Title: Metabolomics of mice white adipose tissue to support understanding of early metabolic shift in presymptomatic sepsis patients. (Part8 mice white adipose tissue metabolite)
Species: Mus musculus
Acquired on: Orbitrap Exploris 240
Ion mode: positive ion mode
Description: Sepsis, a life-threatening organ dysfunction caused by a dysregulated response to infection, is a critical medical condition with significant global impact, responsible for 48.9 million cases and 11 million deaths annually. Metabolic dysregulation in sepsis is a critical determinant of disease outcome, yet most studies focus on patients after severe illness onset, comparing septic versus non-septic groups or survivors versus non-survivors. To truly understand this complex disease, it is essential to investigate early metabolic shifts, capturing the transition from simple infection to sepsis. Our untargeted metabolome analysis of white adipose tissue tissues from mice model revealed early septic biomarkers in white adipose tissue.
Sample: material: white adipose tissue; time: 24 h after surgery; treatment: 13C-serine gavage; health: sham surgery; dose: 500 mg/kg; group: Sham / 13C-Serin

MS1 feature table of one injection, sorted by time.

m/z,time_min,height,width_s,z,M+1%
757.242,6.58,1.4e6,3,-,-
326.148,6.58,7.4e5,3,-,-
354.200,6.58,6.7e5,3,-,-
519.799,6.58,6.4e5,3,-,-
756.841,6.58,6.3e5,3,-,-
946.301,6.58,5.1e5,3,-,-
541.320,6.58,4.6e5,3,-,-
364.189,6.58,4.5e5,3,-,-
610.325,6.58,4.4e5,3,2,84
946.553,6.58,4.0e5,3,-,-
800.807,6.58,2.5e5,5,-,-
407.229,6.58,1.8e5,5,-,-
604.311,6.58,1.7e5,3,-,-
359.211,6.59,1.4e6,3,2,37
260.161,6.59,9.8e5,4,-,-
567.356,6.59,9.3e5,3,-,-
327.137,6.59,5.3e5,4,-,-
717.416,6.59,5.2e5,3,-,-
789.802,6.59,4.9e5,3,-,-
295.165,6.59,4.7e5,3,-,-
789.926,6.59,4.4e5,3,-,-
794.652,6.59,4.2e5,3,-,-
282.142,6.59,3.8e5,4,-,-
351.132,6.59,3.5e5,3,-,-
695.055,6.59,3.0e5,4,3,103
656.849,6.59,2.6e5,3,-,-
708.914,6.59,2.4e5,3,-,-
775.741,6.59,2.3e5,3,-,-
644.340,6.59,1.9e5,3,-,-
654.325,6.59,1.9e5,3,-,-
702.046,6.59,1.9e5,3,-,-
402.735,6.59,1.6e5,3,-,-
690.374,6.60,1.6e6,3,3,94
489.275,6.60,1.3e6,3,2,49
558.832,6.60,9.3e5,3,-,-
795.153,6.60,7.2e5,3,-,-
511.793,6.60,7.0e5,3,-,-
383.723,6.60,6.5e5,3,-,-
636.123,6.60,5.9e5,3,-,-
399.260,6.60,5.4e5,3,-,-
